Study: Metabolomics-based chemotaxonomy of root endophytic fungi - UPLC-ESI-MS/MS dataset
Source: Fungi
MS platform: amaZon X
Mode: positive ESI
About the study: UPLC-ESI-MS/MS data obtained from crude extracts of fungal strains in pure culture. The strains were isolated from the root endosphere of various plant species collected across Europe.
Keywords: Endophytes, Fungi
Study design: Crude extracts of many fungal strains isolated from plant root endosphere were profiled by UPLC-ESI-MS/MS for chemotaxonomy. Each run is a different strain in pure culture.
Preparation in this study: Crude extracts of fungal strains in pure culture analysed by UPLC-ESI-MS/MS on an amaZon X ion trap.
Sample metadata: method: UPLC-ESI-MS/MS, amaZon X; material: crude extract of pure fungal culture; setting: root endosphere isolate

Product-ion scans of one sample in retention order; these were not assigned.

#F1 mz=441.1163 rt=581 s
424.2401 : 31
423.2417 : 100
422.2937 : 17
421.2563 : 38
405.2044 : 14
396.2773 : 8
395.2403 : 18
285.1430 : 8
283.1531 : 16
269.1241 : 8

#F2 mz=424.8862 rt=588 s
408.2144 : 19
407.2906 : 75
406.2780 : 100
405.2367 : 28
389.2405 : 16
380.3257 : 9
283.1306 : 13
281.1796 : 14
279.1065 : 11
269.1599 : 13

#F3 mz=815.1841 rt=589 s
798.0804 : 60
797.0822 : 100
796.1433 : 100
795.1847 : 36
779.0844 : 11
525.1026 : 10
524.0797 : 35
523.0652 : 9
522.0623 : 13
506.1144 : 14

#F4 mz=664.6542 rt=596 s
648.2963 : 22
647.3180 : 100
607.3207 : 9
603.2417 : 5
535.1899 : 7
365.0718 : 5
321.1666 : 6
277.2077 : 10

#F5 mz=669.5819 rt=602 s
653.1213 : 95
652.1503 : 88
651.0595 : 82
650.1378 : 93
597.1896 : 44
558.0341 : 100
557.1581 : 67
463.2234 : 45
419.1969 : 70
287.1189 : 50

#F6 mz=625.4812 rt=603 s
608.0090 : 54
607.1780 : 41
606.2863 : 24
578.1433 : 39
568.0107 : 22
553.2039 : 36
515.0265 : 19
514.0401 : 54
513.0402 : 100
375.1798 : 44

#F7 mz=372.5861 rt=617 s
354.3331 : 44
336.3352 : 9
310.2457 : 10
301.3129 : 17
300.2509 : 100
284.3173 : 9
283.2477 : 52
282.3144 : 29
117.1148 : 6
116.1423 : 59

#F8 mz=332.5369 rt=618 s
314.2053 : 12
313.1954 : 100
295.1597 : 41
272.1777 : 11
271.1784 : 23
253.1897 : 22
241.2808 : 14
240.2662 : 82
203.1117 : 9
189.1311 : 17

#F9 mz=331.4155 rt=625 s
314.1537 : 21
313.1814 : 100
296.2101 : 12
295.1633 : 56
277.1681 : 8
267.1990 : 5
253.1290 : 5
221.1324 : 7
191.1779 : 7
189.1489 : 14

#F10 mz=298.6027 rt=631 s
280.0875 : 100
279.2174 : 34
279.0067 : 10
269.1273 : 9
256.2094 : 10
253.1326 : 18
211.1874 : 17
182.0843 : 16
180.0109 : 32
126.9594 : 9

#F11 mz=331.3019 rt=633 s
314.1877 : 11
313.1744 : 100
295.1740 : 52
277.2003 : 11
275.0877 : 7
269.1840 : 8
223.1435 : 7
191.1554 : 9
189.1432 : 10
185.2364 : 8

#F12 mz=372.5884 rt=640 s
356.1798 : 14
354.2587 : 17
353.1206 : 9
345.7397 : 15
329.3514 : 38
328.3153 : 100
326.2473 : 17
312.3028 : 8
120.1222 : 95
102.1165 : 11

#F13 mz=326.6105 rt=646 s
296.2746 : 16
186.2267 : 100
184.2029 : 4

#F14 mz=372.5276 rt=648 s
358.0502 : 6
355.2850 : 6
354.2531 : 22
353.2567 : 100
344.2522 : 8
335.2445 : 7
328.3014 : 10
300.2110 : 9
283.2735 : 6
283.0390 : 8

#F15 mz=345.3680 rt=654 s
328.2036 : 19
327.1982 : 100
313.1927 : 51
296.2050 : 19
295.1874 : 78
277.1983 : 17
253.1668 : 12
235.1428 : 13
191.1570 : 19
189.1964 : 21

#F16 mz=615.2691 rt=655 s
599.1041 : 30
598.1538 : 31
597.1017 : 100
596.2025 : 10
581.0940 : 15
580.0781 : 13
579.1485 : 14
503.0509 : 13
372.9221 : 18
201.1397 : 9

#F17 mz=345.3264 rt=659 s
328.2094 : 12
327.1858 : 100
314.1810 : 13
313.1982 : 63
296.2026 : 15
295.1762 : 79
277.2147 : 19
237.1307 : 12
191.1637 : 25
189.1860 : 17

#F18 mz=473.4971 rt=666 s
457.0180 : 20
456.2514 : 32
455.2463 : 100
454.1572 : 45
428.3112 : 40
427.2614 : 31
390.9786 : 20
371.9267 : 22
349.0885 : 37
305.1129 : 22

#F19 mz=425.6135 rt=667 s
409.3078 : 7
408.2915 : 11
407.2697 : 35
366.1472 : 20
365.1789 : 100
309.1492 : 5
281.1542 : 9

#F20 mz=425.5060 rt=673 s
408.2311 : 39
407.2146 : 92
406.2273 : 14
389.2697 : 17
379.1638 : 12
366.1430 : 23
365.1521 : 100
283.1232 : 8
281.1223 : 16
265.1731 : 8

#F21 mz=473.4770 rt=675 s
457.2154 : 44
456.2932 : 41
455.2207 : 100
454.2493 : 41
439.2479 : 43
437.2318 : 29
429.2921 : 17
427.2872 : 18
411.1599 : 18
409.1777 : 18

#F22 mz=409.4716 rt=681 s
391.2394 : 24
321.1927 : 34
309.1964 : 52
307.1724 : 13
268.1646 : 21
267.1508 : 100
265.2121 : 12
251.1931 : 14
213.1404 : 33
195.1476 : 15

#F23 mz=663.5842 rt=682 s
647.2336 : 23
645.3360 : 20
608.2720 : 51
607.2709 : 100
552.2432 : 25
551.2975 : 66
549.2795 : 50
543.3721 : 23
482.2195 : 22
481.1999 : 27

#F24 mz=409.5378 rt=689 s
391.1960 : 61
334.1013 : 28
321.1793 : 33
309.1835 : 54
268.2009 : 18
267.1477 : 100
266.1218 : 16
265.1508 : 18
251.1658 : 19
213.0790 : 39

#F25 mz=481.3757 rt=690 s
465.0936 : 6
463.2133 : 11
356.1829 : 26
355.1854 : 100
283.1424 : 18
240.2446 : 5

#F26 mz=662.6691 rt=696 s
551.1916 : 9
550.2325 : 41
549.2316 : 100
450.2061 : 6
449.2576 : 24
354.1438 : 11
337.1213 : 12
336.1286 : 62
218.0882 : 5

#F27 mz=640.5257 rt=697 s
620.4000 : 7
612.2475 : 27
528.1887 : 9
527.2651 : 53
428.2096 : 15
427.2506 : 36
214.1075 : 50
197.1260 : 15
196.1420 : 100
186.0694 : 8

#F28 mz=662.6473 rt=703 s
608.3142 : 16
607.2833 : 52
552.2483 : 9
551.2853 : 40
550.2371 : 45
549.2694 : 100
449.2111 : 19
337.1429 : 20
336.1557 : 67
218.0984 : 9

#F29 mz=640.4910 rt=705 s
638.4080 : 31
623.2791 : 47
622.5563 : 37
622.2124 : 30
621.3439 : 30
620.8998 : 29
528.1755 : 29
527.1743 : 43
214.1298 : 64
196.0929 : 100

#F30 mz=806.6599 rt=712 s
789.2946 : 8
787.2253 : 9
786.2396 : 8
758.3187 : 7
747.4707 : 16
646.2664 : 42
645.2631 : 100
545.1503 : 24
385.1596 : 18
384.1335 : 40
